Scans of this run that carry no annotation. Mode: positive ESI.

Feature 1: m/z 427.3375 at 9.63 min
109.0613 (5.3)
157.1019 (7.5)
161.1008 (5.3)
216.1901 (6.6)
255.1769 (5.7)
257.1880 (6.8)
267.1703 (9.3)
287.1976 (8.9)
385.1111 (10.5)
403.7847 (6.8)
409.3064 (9.5)
424.8008 (8.1)
425.2922 (7.3)
427.3392 (100.0)

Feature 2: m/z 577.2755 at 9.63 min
184.0720 (11.6)
237.2218 (7.3)
277.0995 (5.6)
282.2794 (8.9)
311.0868 (6.4)
325.2180 (5.4)
328.2959 (6.6)
337.1059 (7.9)
348.2118 (5.6)
355.1861 (8.5)
373.1983 (14.1)
447.1342 (7.7)
448.3183 (11.7)
577.2770 (100.0)

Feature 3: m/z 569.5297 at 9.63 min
117.0378 (10.1)
159.0849 (12.6)
182.1933 (8.4)
203.0715 (8.4)
284.8075 (7.0)
291.1560 (12.0)
333.6725 (7.8)
425.1693 (8.3)
481.2133 (7.3)
551.5211 (8.9)
566.3810 (10.3)
567.3122 (9.0)
567.3820 (7.7)
569.5292 (100.0)

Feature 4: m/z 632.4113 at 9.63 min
251.0906 (54.3)
269.0999 (44.2)
333.1697 (46.1)
334.1621 (28.8)
337.1020 (55.4)
346.1248 (37.5)
460.2662 (43.8)
461.2687 (45.7)
463.2340 (45.7)
520.2891 (31.5)
575.3505 (49.1)
629.4099 (31.1)
630.4004 (59.2)
632.4128 (100.0)

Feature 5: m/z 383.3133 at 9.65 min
119.0863 (7.5)
121.0984 (6.8)
183.1125 (8.1)
184.0749 (6.0)
223.1702 (7.3)
229.1579 (8.4)
261.0876 (7.8)
313.2024 (9.1)
381.1969 (5.4)
381.2845 (9.4)
381.3228 (11.6)
383.3137 (100.0)

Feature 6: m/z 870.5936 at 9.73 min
124.9997 (7.5)
184.0736 (100.0)
185.0796 (16.4)
186.0785 (7.9)
252.1811 (8.1)
275.1646 (8.4)
276.1057 (7.7)
537.3773 (8.3)
554.8189 (7.9)
558.3760 (14.9)
580.3640 (5.9)
866.5569 (7.2)
868.6290 (7.3)
870.6021 (40.8)

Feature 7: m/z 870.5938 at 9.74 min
104.1105 (10.3)
125.0001 (4.9)
184.0726 (100.0)
208.0035 (4.7)
358.7882 (7.0)
424.1317 (5.8)
449.2257 (4.5)
479.2798 (6.7)
558.3721 (11.3)
559.3759 (4.4)
614.5609 (4.4)
868.5208 (6.9)
868.6143 (6.5)
870.6006 (34.1)

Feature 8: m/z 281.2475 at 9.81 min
109.1009 (17.2)
121.0392 (19.0)
123.1198 (14.0)
125.0960 (31.2)
138.1058 (22.2)
149.0242 (49.5)
149.1349 (16.1)
155.1048 (45.2)
223.2072 (19.0)
261.1583 (21.5)
264.2443 (25.4)
279.2302 (24.0)
279.2685 (38.4)
281.2493 (100.0)

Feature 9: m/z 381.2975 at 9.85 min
114.1313 (4.3)
168.9357 (5.2)
197.1398 (5.2)
210.1853 (5.0)
229.0645 (5.0)
361.9596 (5.0)
363.3048 (5.0)
379.3195 (8.3)
381.2984 (100.0)

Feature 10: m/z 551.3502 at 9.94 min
151.0761 (14.0)
167.0822 (7.1)
184.0720 (10.9)
197.1230 (7.5)
218.1471 (6.2)
233.0791 (6.2)
251.0900 (7.7)
269.1100 (11.7)
279.0710 (7.0)
350.7272 (7.7)
431.2935 (8.8)
439.2391 (8.8)
549.3372 (100.0)
551.3533 (39.5)

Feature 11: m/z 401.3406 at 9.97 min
109.1010 (6.2)
120.0867 (7.2)
121.1026 (8.0)
135.1188 (9.8)
149.1356 (8.2)
173.1298 (6.8)
184.0728 (10.5)
201.1291 (9.2)
289.2487 (6.1)
383.3285 (10.5)
384.3279 (10.2)
385.3440 (7.3)
399.3272 (12.1)
401.3404 (100.0)

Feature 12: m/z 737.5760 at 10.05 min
163.0832 (11.1)
184.0742 (100.0)
207.0678 (9.1)
253.0751 (12.8)
325.2704 (7.9)
370.1880 (9.9)
381.2971 (10.7)
409.3066 (9.9)
597.4749 (9.0)
599.4909 (9.5)
734.5872 (10.7)
735.4390 (11.6)
735.5031 (12.6)
737.5746 (24.1)

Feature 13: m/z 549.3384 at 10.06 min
133.0634 (8.7)
139.0746 (11.2)
161.0596 (7.9)
167.0704 (14.1)
179.0695 (7.4)
185.0822 (15.3)
207.0661 (11.2)
225.0752 (10.5)
377.1915 (9.5)
379.2083 (9.6)
439.2299 (10.9)
546.3708 (11.1)
547.3754 (9.7)
549.3376 (100.0)

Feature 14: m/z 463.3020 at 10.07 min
131.1079 (5.5)
184.0706 (4.6)
225.0771 (4.2)
351.1854 (8.8)
446.3596 (3.9)
461.3847 (4.2)
463.3026 (100.0)

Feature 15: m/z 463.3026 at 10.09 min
84.9786 (3.8)
163.0577 (2.9)
181.0622 (3.1)
184.0752 (1.8)
239.0592 (1.8)
275.0158 (2.5)
277.1120 (2.2)
339.1821 (2.2)
351.1751 (3.3)
414.3190 (3.8)
461.3397 (1.7)
463.3022 (100.0)

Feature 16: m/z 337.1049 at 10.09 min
134.1034 (3.5)
134.8645 (3.3)
141.0946 (3.4)
142.1620 (3.6)
147.1172 (3.3)
156.1377 (4.1)
170.1533 (4.4)
205.1934 (3.6)
226.9472 (3.6)
245.0117 (3.6)
254.2495 (4.3)
319.2971 (15.1)
320.3021 (9.8)
337.1059 (100.0)

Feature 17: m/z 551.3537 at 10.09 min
121.0606 (7.4)
125.0003 (11.0)
167.0711 (9.4)
183.0651 (11.5)
201.0768 (7.0)
207.0676 (20.5)
254.1480 (7.2)
267.1443 (7.0)
417.2835 (8.1)
437.2219 (10.3)
547.3902 (10.4)
549.3396 (100.0)
549.4785 (8.5)
551.3517 (81.2)

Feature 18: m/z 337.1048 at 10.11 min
107.0264 (6.0)
107.0696 (6.6)
109.1021 (8.5)
152.0522 (6.3)
184.0740 (7.8)
217.8867 (6.1)
237.1380 (6.0)
279.3170 (6.1)
293.1707 (7.7)
295.3042 (6.7)
301.2877 (6.2)
319.2979 (5.0)
335.1827 (7.8)
337.1049 (100.0)

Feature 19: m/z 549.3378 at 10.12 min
137.0584 (9.6)
165.0541 (10.0)
183.0614 (11.4)
184.0720 (13.1)
225.0770 (10.9)
243.0887 (9.5)
337.0978 (10.6)
361.2750 (10.0)
377.2010 (9.6)
437.2169 (12.9)
489.3242 (12.5)
546.3774 (36.5)
547.3782 (49.7)
549.3373 (100.0)

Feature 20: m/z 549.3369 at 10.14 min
137.0618 (8.4)
162.0789 (8.3)
165.0546 (9.6)
168.0811 (8.2)
183.0640 (16.2)
184.0748 (8.4)
213.0117 (7.7)
333.2171 (7.6)
377.1884 (7.6)
434.2524 (11.2)
437.2145 (9.3)
546.3750 (32.1)
547.3785 (13.5)
549.3404 (100.0)

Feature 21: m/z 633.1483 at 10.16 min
248.1263 (27.1)
251.1232 (11.9)
266.1410 (10.2)
285.0093 (8.9)
293.1667 (13.9)
337.1088 (9.2)
371.0989 (9.3)
373.1021 (9.7)
431.0887 (9.0)
447.1173 (9.2)
477.3183 (11.1)
630.3987 (9.4)
631.3962 (16.7)
633.1509 (100.0)

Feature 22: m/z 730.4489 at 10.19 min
184.0735 (52.1)
254.1546 (11.5)
288.1616 (11.2)
300.1582 (10.9)
337.1032 (13.1)
346.1688 (20.6)
364.1751 (10.5)
500.2888 (9.6)
560.3247 (15.2)
611.4052 (10.1)
670.4276 (19.7)
671.4103 (10.9)
672.4353 (14.1)
730.4492 (100.0)

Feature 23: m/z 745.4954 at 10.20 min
184.0738 (100.0)
185.0779 (14.0)
261.1360 (10.1)
277.1583 (11.5)
379.2311 (9.5)
491.3405 (11.9)
551.3690 (9.4)
563.5319 (11.8)
663.5055 (9.5)
685.4720 (21.9)
686.4715 (12.2)
742.5552 (10.6)
743.5651 (30.5)
745.4963 (37.6)

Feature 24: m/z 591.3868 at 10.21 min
124.9982 (6.7)
169.0443 (7.4)
184.0758 (17.0)
193.1615 (5.9)
261.2034 (7.4)
310.3094 (6.4)
311.2708 (6.4)
311.3017 (5.9)
404.8129 (8.3)
461.2416 (7.3)
478.2892 (7.9)
558.4966 (12.2)
589.3408 (6.7)
591.3861 (100.0)

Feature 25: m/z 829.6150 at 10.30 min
124.9986 (3.9)
184.0735 (31.0)
185.0788 (2.7)
363.1998 (2.3)
721.6155 (2.3)
767.6126 (5.3)
768.6113 (2.5)
769.6149 (2.6)
783.6111 (9.2)
784.6093 (3.6)
811.6017 (3.1)
812.5972 (2.3)
826.5342 (2.8)
829.6130 (100.0)

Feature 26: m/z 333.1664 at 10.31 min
105.0362 (6.0)
240.2652 (5.2)
331.2164 (6.4)
333.1690 (100.0)

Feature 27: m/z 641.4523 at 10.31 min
172.0100 (25.4)
207.1393 (23.3)
216.1389 (70.9)
234.1492 (33.0)
262.1406 (29.6)
280.1535 (96.3)
298.1635 (29.6)
305.1690 (23.6)
340.1785 (25.7)
361.2202 (23.6)
477.3224 (44.5)
478.3203 (27.2)
586.4065 (39.0)
641.4453 (100.0)

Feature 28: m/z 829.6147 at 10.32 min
184.0742 (30.6)
185.0775 (1.9)
477.3150 (1.5)
705.6152 (1.7)
721.6091 (2.0)
722.6279 (1.5)
767.6114 (7.9)
768.6187 (5.3)
769.6151 (2.9)
783.6094 (7.8)
784.6085 (3.8)
811.6093 (2.3)
827.6079 (1.3)
829.6156 (100.0)

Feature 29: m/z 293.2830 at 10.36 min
147.1156 (5.5)
199.1133 (8.0)
219.2216 (8.0)
237.2242 (8.1)
255.2702 (10.7)
275.1661 (5.2)
276.2113 (9.1)
276.2694 (5.2)
291.2705 (25.1)
293.2837 (100.0)

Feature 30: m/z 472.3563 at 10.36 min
97.0664 (6.5)
107.0508 (7.0)
125.0598 (13.8)
135.0449 (32.8)
153.0552 (63.1)
154.0552 (8.3)
171.0656 (100.0)
172.0694 (11.0)
210.1097 (8.2)
232.1026 (5.1)
283.1915 (15.4)
362.2368 (7.0)
395.3088 (8.6)
396.3126 (5.7)

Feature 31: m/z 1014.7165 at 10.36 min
184.0739 (3.2)
236.1254 (3.2)
477.3165 (22.2)
478.3180 (5.9)
479.3318 (5.1)
500.3670 (4.3)
558.3736 (8.2)
559.3740 (5.4)
559.5134 (3.0)
560.3905 (100.0)
561.3934 (34.5)
562.3979 (9.2)
563.3513 (5.7)
564.3485 (6.2)

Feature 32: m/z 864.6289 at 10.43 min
184.0739 (10.2)
362.2346 (4.4)
393.3008 (4.9)
413.2658 (6.7)
414.2697 (4.7)
472.3412 (13.6)
473.3401 (6.6)
474.3549 (100.0)
475.3608 (35.1)
476.3622 (4.0)
477.3182 (45.9)
478.3185 (12.2)
479.3208 (4.6)
495.3059 (7.1)

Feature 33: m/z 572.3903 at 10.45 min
182.1918 (8.5)
202.1236 (10.2)
230.1181 (5.0)
248.1288 (12.8)
266.1369 (9.0)
268.1468 (3.4)
288.1271 (4.4)
348.1504 (4.4)
400.2455 (5.6)
401.2501 (3.5)
460.2630 (4.2)
512.3677 (12.9)
569.5784 (11.7)
572.3911 (100.0)

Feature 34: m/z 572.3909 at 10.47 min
174.1295 (3.1)
175.1130 (3.4)
202.1216 (8.5)
203.1245 (2.9)
230.1181 (2.7)
248.1278 (12.4)
249.1312 (2.1)
266.1390 (5.0)
317.1740 (4.5)
400.2469 (10.1)
401.2492 (2.5)
460.2658 (6.7)
512.3699 (6.5)
572.3928 (100.0)

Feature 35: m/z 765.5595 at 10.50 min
124.9994 (8.5)
184.0737 (100.0)
185.0779 (7.4)
186.0778 (3.0)
196.0739 (4.5)
233.1825 (3.9)
280.1586 (3.0)
323.1083 (3.0)
391.2823 (6.6)
392.2853 (6.2)
393.2930 (8.3)
486.3452 (4.4)
763.4517 (5.1)
765.5597 (22.9)

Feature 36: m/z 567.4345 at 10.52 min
147.1208 (13.2)
174.1256 (16.0)
175.1141 (17.0)
202.1214 (61.2)
220.1333 (14.5)
230.1153 (38.8)
248.1271 (66.4)
266.1389 (100.0)
267.1421 (15.2)
288.1245 (13.1)
348.1421 (18.2)
378.2645 (51.7)
379.2626 (27.0)
400.2470 (24.3)

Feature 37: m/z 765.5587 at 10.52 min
124.9985 (6.7)
184.0738 (100.0)
185.0757 (9.4)
217.1086 (4.3)
259.0987 (4.9)
265.1073 (7.0)
305.0930 (5.2)
486.3556 (9.7)
487.3633 (3.8)
577.5546 (4.5)
761.5905 (4.8)
763.4578 (15.1)
763.5569 (3.5)
765.5598 (28.1)

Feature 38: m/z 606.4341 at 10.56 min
190.1241 (9.1)
207.1432 (9.3)
217.1230 (40.1)
258.1489 (32.7)
259.1568 (8.3)
276.1596 (22.4)
277.1656 (12.3)
304.1554 (8.3)
322.1642 (11.5)
323.1747 (8.8)
336.1831 (11.9)
494.2967 (8.8)
587.5626 (8.2)
606.4387 (100.0)

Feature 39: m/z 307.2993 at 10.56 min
109.1056 (6.4)
153.1281 (5.3)
213.2401 (4.9)
265.1350 (5.2)
289.2591 (4.4)
289.2883 (9.2)
305.2090 (4.6)
305.2387 (7.2)
305.2980 (14.2)
307.3012 (100.0)

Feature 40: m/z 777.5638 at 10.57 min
124.9954 (2.8)
168.0807 (2.3)
184.0236 (2.5)
184.0742 (100.0)
302.2152 (2.3)
413.2653 (2.4)
486.3498 (3.6)
487.3652 (2.5)
592.5654 (2.3)
593.4521 (3.8)
774.5734 (2.3)
774.5960 (2.7)
775.5316 (4.3)
777.5670 (43.0)

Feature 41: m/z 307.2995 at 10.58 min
91.0531 (5.3)
92.0770 (7.7)
107.0697 (6.3)
137.0979 (3.6)
153.1268 (9.2)
181.1582 (4.3)
217.0921 (5.3)
255.1184 (5.8)
304.2984 (4.9)
305.1557 (12.3)
305.3013 (26.4)
307.3016 (100.0)

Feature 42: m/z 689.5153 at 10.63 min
123.1244 (4.8)
184.0737 (37.3)
218.1032 (5.5)
228.0877 (4.6)
239.2317 (4.8)
420.2779 (5.1)
622.0629 (4.8)
632.4470 (11.7)
660.4796 (5.8)
686.4213 (5.5)
686.4371 (5.8)
686.4573 (8.0)
687.4936 (8.2)
689.5156 (100.0)

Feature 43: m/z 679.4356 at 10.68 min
184.0727 (16.4)
187.0780 (10.8)
221.0836 (17.2)
233.0842 (11.4)
239.0913 (25.1)
261.0754 (13.2)
279.0851 (19.0)
289.1436 (14.9)
338.3425 (26.4)
505.2803 (11.3)
676.4680 (15.8)
677.4235 (85.5)
677.4935 (50.0)
679.4370 (100.0)

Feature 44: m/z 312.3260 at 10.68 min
149.0639 (9.1)
153.0555 (6.2)
209.1190 (9.2)
237.1159 (12.1)
239.1383 (4.9)
251.2400 (6.4)
255.0720 (5.8)
255.1185 (7.3)
255.1612 (4.1)
273.2210 (4.3)
293.1832 (4.4)
310.1469 (8.4)
310.2693 (4.9)
312.3266 (100.0)

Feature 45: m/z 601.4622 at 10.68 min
175.1098 (7.6)
231.1978 (8.1)
276.1694 (3.8)
283.1194 (5.6)
322.1701 (10.9)
343.2334 (5.9)
421.2587 (4.4)
447.3504 (5.5)
599.3306 (5.6)
599.4169 (8.0)
599.4529 (5.9)
601.4631 (100.0)

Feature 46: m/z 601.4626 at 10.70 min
185.1341 (4.7)
258.1507 (9.8)
276.1601 (3.4)
304.1572 (6.3)
322.1608 (11.4)
337.0951 (6.2)
428.2775 (3.9)
434.2990 (6.0)
598.3807 (4.4)
599.4545 (6.2)
599.5074 (3.7)
601.4641 (100.0)

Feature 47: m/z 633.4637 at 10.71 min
140.0809 (6.0)
269.1491 (5.1)
328.1084 (5.0)
337.1055 (6.0)
503.8968 (6.5)
513.3201 (6.2)
520.2843 (5.3)
532.4698 (6.2)
613.4636 (6.6)
614.4819 (7.7)
630.4473 (5.9)
631.4256 (8.6)
631.5115 (5.7)
633.4645 (100.0)

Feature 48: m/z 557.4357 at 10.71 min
154.0931 (4.5)
255.2150 (4.4)
283.2682 (4.8)
284.2964 (6.3)
298.3061 (6.4)
303.1309 (4.5)
312.2928 (5.1)
334.1639 (4.5)
373.2811 (4.7)
537.5384 (4.8)
554.5527 (8.3)
555.3726 (7.0)
555.5483 (6.2)
557.4389 (100.0)

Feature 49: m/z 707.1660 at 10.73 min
125.0005 (5.4)
184.0745 (31.7)
225.0640 (6.1)
299.0665 (7.9)
356.0736 (6.3)
360.0149 (6.1)
361.0220 (8.1)
372.0993 (6.5)
373.0957 (8.8)
446.1218 (12.4)
704.5239 (13.3)
705.4603 (5.8)
705.5304 (8.3)
707.1669 (100.0)

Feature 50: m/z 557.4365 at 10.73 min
226.2531 (3.4)
270.2833 (6.3)
285.3019 (4.8)
302.3176 (4.2)
399.3155 (5.4)
537.5413 (5.6)
541.4494 (3.7)
553.8792 (4.3)
554.0957 (4.1)
554.5480 (10.3)
555.3608 (5.3)
555.5496 (8.8)
555.8643 (4.0)
557.4377 (100.0)

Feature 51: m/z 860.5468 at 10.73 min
184.0742 (32.2)
314.1794 (10.7)
315.1815 (13.0)
321.1352 (14.1)
360.1792 (17.8)
415.1754 (10.8)
527.3003 (13.3)
563.2361 (14.1)
693.3582 (10.5)
740.5156 (10.3)
800.5287 (13.5)
857.5846 (10.5)
858.5332 (44.8)
860.5474 (100.0)

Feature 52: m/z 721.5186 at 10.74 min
147.1162 (5.3)
184.0734 (47.6)
257.2289 (5.4)
359.2584 (8.1)
364.2687 (6.1)
495.2618 (9.4)
551.3253 (6.7)
685.4374 (7.1)
708.5400 (9.3)
717.5583 (6.2)
718.5377 (9.6)
719.4691 (13.1)
719.5444 (11.1)
721.5200 (100.0)

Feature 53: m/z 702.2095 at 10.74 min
184.0737 (53.7)
223.0635 (44.7)
266.9983 (33.4)
285.0104 (33.5)
297.0837 (37.0)
299.0607 (26.7)
355.0693 (53.5)
356.0714 (31.8)
359.0305 (42.9)
371.1033 (100.0)
372.1026 (41.3)
373.0999 (28.4)
445.1207 (51.4)
446.1216 (27.3)

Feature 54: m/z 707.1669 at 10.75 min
184.0743 (16.7)
266.9955 (4.6)
285.0112 (6.3)
355.0669 (7.4)
356.0681 (8.5)
357.0697 (6.7)
371.0995 (7.1)
372.0992 (10.3)
373.0971 (9.1)
446.1197 (6.1)
447.1180 (5.7)
704.5217 (9.6)
705.5227 (4.8)
707.1677 (100.0)

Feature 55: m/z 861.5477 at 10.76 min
163.1125 (17.5)
415.1750 (99.3)
416.1803 (25.4)
471.2358 (64.2)
472.2442 (19.0)
527.2989 (100.0)
528.3005 (37.2)
637.3006 (26.2)
693.3626 (54.0)
694.3627 (22.1)
731.4124 (26.1)
749.4260 (47.1)
750.4269 (20.9)
861.5534 (24.5)

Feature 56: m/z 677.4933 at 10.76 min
155.0697 (3.5)
175.0719 (3.9)
184.0724 (3.5)
233.0794 (3.5)
239.0926 (6.4)
294.1301 (3.2)
313.2730 (4.2)
335.2193 (3.8)
361.2210 (3.1)
421.2537 (4.7)
422.2470 (3.3)
674.4604 (15.8)
675.4651 (11.3)
677.4954 (100.0)

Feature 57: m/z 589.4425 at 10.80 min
165.0544 (5.4)
186.0879 (3.7)
195.0642 (3.7)
211.0609 (2.9)
213.0740 (10.0)
307.1137 (3.2)
322.2062 (3.1)
367.1357 (6.9)
399.2719 (5.3)
419.2391 (2.9)
463.3043 (3.1)
479.2582 (7.2)
481.2819 (2.7)
589.4433 (100.0)

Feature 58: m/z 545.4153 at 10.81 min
293.1295 (3.1)
485.8086 (3.5)
542.4083 (4.6)
542.4836 (5.7)
543.3590 (3.5)
543.5584 (8.4)
545.4188 (100.0)

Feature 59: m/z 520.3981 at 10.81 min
133.1013 (5.9)
149.0963 (13.0)
163.1115 (9.6)
191.1045 (6.1)
208.1318 (6.1)
209.1161 (6.1)
237.1105 (6.3)
250.1424 (25.1)
278.1379 (10.8)
296.1466 (8.6)
408.2756 (7.4)
517.3760 (7.7)
518.3632 (9.5)
520.3998 (100.0)

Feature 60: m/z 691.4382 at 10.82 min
205.0863 (24.0)
223.0966 (7.7)
233.0819 (18.2)
251.0928 (82.0)
252.0951 (9.5)
269.1040 (16.9)
407.1662 (6.5)
519.2910 (15.9)
520.2966 (8.9)
631.4194 (17.2)
632.4201 (7.1)
688.4753 (12.3)
689.4836 (6.6)
691.4395 (100.0)

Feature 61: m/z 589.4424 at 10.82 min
165.0571 (2.9)
186.0895 (3.6)
193.0519 (2.9)
199.0928 (3.0)
211.0600 (7.8)
215.0907 (2.8)
294.1332 (3.7)
307.1148 (3.4)
309.1330 (4.4)
335.2181 (2.8)
419.2403 (3.8)
479.2581 (7.3)
586.5157 (2.8)
589.4415 (100.0)

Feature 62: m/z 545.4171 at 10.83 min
123.1198 (3.6)
142.0590 (5.9)
293.1437 (7.1)
334.1733 (2.7)
419.2728 (7.8)
527.4481 (2.5)
542.4929 (3.8)
543.3687 (4.9)
543.5598 (13.2)
543.6542 (2.5)
545.4174 (100.0)

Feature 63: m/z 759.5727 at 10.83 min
133.0977 (4.7)
184.0737 (39.3)
320.1481 (5.4)
337.1053 (7.7)
360.2554 (4.6)
535.3267 (7.3)
537.3243 (5.2)
647.4502 (14.4)
648.4525 (9.6)
691.4423 (4.8)
755.5318 (5.8)
756.5406 (5.2)
757.5020 (7.6)
759.5706 (100.0)

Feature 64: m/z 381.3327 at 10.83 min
184.0694 (4.2)
189.0950 (3.2)
239.1754 (2.4)
363.3042 (3.2)
365.3188 (5.0)
381.3335 (100.0)

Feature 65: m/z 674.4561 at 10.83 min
165.0908 (15.4)
287.1475 (14.8)
291.2289 (16.2)
335.2193 (40.0)
421.2561 (22.5)
477.3234 (16.9)
529.3766 (26.2)
533.3776 (15.6)
655.5106 (22.3)
655.5667 (17.1)
671.4571 (29.6)
671.4950 (25.0)
672.5360 (39.4)
674.4550 (100.0)

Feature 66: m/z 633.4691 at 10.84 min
142.0583 (2.7)
155.0696 (1.1)
171.0641 (3.3)
186.0917 (1.0)
200.1002 (1.3)
201.0908 (1.2)
287.1657 (1.4)
381.1781 (1.4)
489.3815 (1.6)
496.5303 (1.4)
507.3253 (1.5)
631.4474 (1.0)
631.5626 (1.1)
633.4695 (100.0)

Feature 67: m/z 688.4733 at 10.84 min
187.0766 (21.8)
205.0866 (39.6)
215.0702 (15.8)
223.0989 (20.4)
233.0819 (43.1)
251.0924 (100.0)
252.0943 (16.4)
269.1033 (70.1)
325.1635 (21.2)
519.2922 (23.5)
628.4547 (19.9)
631.4183 (34.1)
686.4543 (33.0)
688.4754 (85.6)

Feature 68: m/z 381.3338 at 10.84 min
184.0717 (5.6)
211.1480 (3.1)
253.2093 (3.0)
342.0712 (4.4)
362.3183 (4.3)
363.3078 (7.5)
379.2187 (4.6)
379.3186 (4.0)
381.3338 (100.0)

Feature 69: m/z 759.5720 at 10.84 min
104.1071 (6.3)
184.0734 (66.6)
337.1074 (12.4)
501.2797 (8.3)
535.3226 (12.9)
577.5551 (6.3)
623.5009 (9.0)
647.4492 (28.2)
648.4493 (19.4)
691.4382 (7.3)
755.5339 (6.1)
756.5473 (8.3)
757.4872 (7.9)
759.5738 (100.0)

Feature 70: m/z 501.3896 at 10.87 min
125.0249 (8.2)
137.1306 (7.7)
167.0330 (6.3)
190.9977 (8.1)
375.2603 (8.0)
393.2240 (5.1)
456.4266 (8.0)
499.2924 (5.7)
499.3673 (5.7)
501.3921 (100.0)

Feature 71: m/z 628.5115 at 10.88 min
78.9425 (32.8)
124.0838 (50.5)
220.1501 (31.8)
337.1097 (33.8)
359.2059 (34.8)
381.1859 (36.4)
433.2386 (36.4)
485.3507 (100.0)
500.3711 (33.8)
611.4816 (42.9)
612.4894 (45.5)
616.6078 (38.4)
626.3312 (41.9)
628.5059 (47.5)

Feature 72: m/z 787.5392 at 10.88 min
118.0900 (7.5)
124.9998 (9.8)
154.0337 (7.1)
184.0735 (100.0)
185.0775 (10.7)
202.1020 (8.2)
283.2629 (8.2)
599.5514 (8.0)
603.4760 (12.1)
685.5583 (7.3)
727.5200 (8.9)
783.5115 (10.2)
785.4930 (7.5)
787.5369 (40.1)

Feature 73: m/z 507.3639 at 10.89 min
332.8088 (5.0)
337.0982 (4.9)
348.8156 (7.4)
395.2404 (7.8)
489.4554 (5.2)
505.3534 (46.5)
505.4193 (5.6)
507.3643 (100.0)

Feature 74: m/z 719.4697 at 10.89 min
184.0738 (47.4)
270.1337 (21.8)
350.8764 (13.0)
364.2612 (14.2)
517.3467 (14.4)
549.3267 (13.0)
589.3501 (20.0)
607.3430 (23.0)
692.9518 (13.2)
715.5374 (16.2)
716.5126 (14.8)
716.5486 (23.4)
717.5579 (25.0)
719.4697 (100.0)

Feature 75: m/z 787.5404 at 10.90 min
124.9987 (13.1)
184.0737 (100.0)
263.1423 (8.7)
291.1220 (10.0)
309.1280 (10.0)
318.1696 (9.3)
705.5328 (11.7)
706.5386 (9.2)
726.4887 (12.4)
727.5101 (12.0)
728.5189 (11.2)
785.5022 (10.1)
785.5908 (16.3)
787.5341 (75.7)

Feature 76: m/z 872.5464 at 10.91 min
184.0698 (10.5)
280.1724 (8.4)
298.1832 (11.6)
326.1774 (18.0)
344.1866 (14.3)
354.1693 (18.8)
372.1770 (22.4)
373.1831 (12.2)
390.1894 (19.8)
812.5212 (19.9)
813.5480 (15.6)
814.5555 (10.4)
869.5821 (17.5)
872.5479 (100.0)

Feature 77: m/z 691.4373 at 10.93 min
159.0810 (7.0)
184.0738 (10.7)
205.0870 (19.0)
233.0813 (24.1)
234.0829 (7.4)
251.0924 (51.2)
252.0974 (8.3)
516.3287 (7.5)
519.2931 (8.8)
628.4506 (12.3)
629.4609 (9.8)
688.4766 (69.5)
689.4808 (41.4)
691.4413 (100.0)

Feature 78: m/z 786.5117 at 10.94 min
184.0736 (33.5)
254.1530 (9.0)
282.1501 (6.6)
300.1607 (9.5)
318.1693 (10.1)
328.1544 (6.8)
346.1666 (17.1)
347.1689 (10.7)
364.1821 (6.1)
614.3730 (6.3)
726.4933 (18.0)
727.5168 (12.2)
783.5629 (7.0)
786.5122 (100.0)

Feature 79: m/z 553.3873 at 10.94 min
226.2575 (15.3)
239.1054 (7.4)
264.2705 (8.7)
284.2993 (15.1)
302.3104 (15.0)
537.5389 (11.5)
537.9791 (7.5)
550.6295 (19.9)
551.3533 (9.7)
551.6341 (8.6)
553.3907 (100.0)

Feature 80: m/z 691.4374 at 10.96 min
177.0920 (9.2)
205.0865 (26.4)
233.0822 (26.0)
234.0853 (12.8)
251.0928 (57.6)
252.0981 (14.8)
262.1451 (16.6)
269.1026 (11.2)
516.3280 (13.1)
628.4553 (10.4)
629.4614 (10.1)
688.4734 (77.6)
689.4813 (34.3)
691.4391 (100.0)

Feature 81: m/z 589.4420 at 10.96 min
156.0771 (3.8)
188.0683 (4.9)
215.0954 (5.4)
231.0890 (4.9)
250.1779 (8.0)
251.1848 (3.9)
399.2387 (4.8)
463.3088 (6.2)
503.3332 (3.8)
574.5282 (3.5)
587.3557 (7.5)
587.4151 (10.5)
587.4278 (7.2)
589.4437 (100.0)

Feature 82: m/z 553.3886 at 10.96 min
107.0801 (4.1)
224.2444 (3.9)
226.2548 (3.7)
284.2959 (5.0)
285.2980 (4.3)
299.3533 (3.3)
341.2798 (4.3)
418.7401 (4.1)
536.4745 (3.7)
550.4014 (3.7)
550.6307 (7.1)
551.3674 (11.0)
551.6359 (4.3)
553.3900 (100.0)

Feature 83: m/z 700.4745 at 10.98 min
184.0734 (14.7)
228.1442 (10.8)
256.1373 (14.7)
274.1461 (7.5)
292.1556 (9.9)
302.1381 (6.9)
320.1488 (22.9)
416.2101 (5.4)
528.3257 (9.0)
529.3311 (14.9)
640.4490 (17.8)
641.4572 (7.7)
642.4619 (6.2)
700.4766 (100.0)

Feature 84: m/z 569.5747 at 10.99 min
263.1617 (8.8)
280.3088 (7.8)
331.3152 (5.4)
335.9733 (7.6)
345.3352 (5.3)
373.3517 (12.2)
429.4303 (5.1)
441.3203 (5.0)
501.3803 (6.2)
553.3600 (5.9)
567.3143 (7.8)
569.5776 (100.0)

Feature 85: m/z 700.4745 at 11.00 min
184.0732 (5.8)
246.1514 (8.2)
256.1349 (14.1)
274.1428 (13.6)
292.1562 (8.2)
302.1376 (10.9)
320.1499 (29.3)
416.2032 (8.1)
528.3271 (27.4)
529.3350 (8.7)
588.3472 (8.1)
640.4531 (23.0)
641.4567 (12.2)
700.4759 (100.0)

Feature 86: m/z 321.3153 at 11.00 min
195.1745 (14.9)
279.2687 (6.5)
303.2650 (7.4)
303.2997 (5.9)
319.1410 (7.3)
319.1907 (10.1)
319.2251 (7.2)
319.2967 (5.5)
321.3181 (100.0)

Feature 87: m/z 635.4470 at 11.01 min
213.0439 (5.9)
265.1591 (5.5)
281.2850 (7.2)
411.1943 (6.8)
452.3022 (6.0)
505.3157 (5.9)
521.3098 (12.1)
522.3030 (6.8)
523.3253 (17.4)
592.0469 (5.5)
596.3276 (5.5)
631.4127 (5.9)
633.4377 (35.6)
635.4493 (100.0)

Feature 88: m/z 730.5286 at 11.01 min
124.9991 (20.3)
184.0749 (100.0)
235.0955 (13.8)
279.0849 (21.5)
337.1014 (13.3)
449.2140 (25.0)
540.3413 (14.5)
561.3368 (38.1)
562.3483 (15.8)
618.3922 (20.5)
621.3614 (19.2)
727.4980 (16.2)
727.5690 (14.0)
730.5307 (47.4)

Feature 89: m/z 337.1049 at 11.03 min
123.1044 (5.5)
256.2675 (9.8)
294.3245 (5.4)
334.3070 (4.8)
335.1461 (5.9)
335.1992 (4.0)
335.2894 (4.1)
337.1053 (100.0)

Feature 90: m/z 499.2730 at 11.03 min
109.0644 (21.6)
135.0435 (10.9)
153.0531 (16.6)
155.8186 (7.8)
181.0503 (100.0)
182.0530 (11.0)
199.0594 (26.5)
255.1234 (60.0)
256.1204 (8.9)
333.1793 (7.4)
359.2530 (6.6)
490.3811 (7.4)
497.3594 (10.2)
499.2729 (71.4)

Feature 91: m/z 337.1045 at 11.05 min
126.0963 (4.2)
195.0873 (5.9)
197.1761 (3.2)
209.1344 (4.3)
321.3225 (3.4)
335.1708 (6.1)
335.2264 (3.3)
335.2885 (8.7)
335.3275 (7.4)
337.1052 (100.0)

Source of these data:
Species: Tunicata
MS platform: Bruker Maxis qTOF
Preparation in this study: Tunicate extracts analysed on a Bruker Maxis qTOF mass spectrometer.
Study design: Extracts of South African tunicates were profiled by LC-MS/MS for molecular networking. The runs are individual collected specimens with no designed comparison.
Material: tunicate extract
Setting: South Africa marine collection
Method: Bruker Maxis qTOF
Project: South African Tunicate Collection
MassIVE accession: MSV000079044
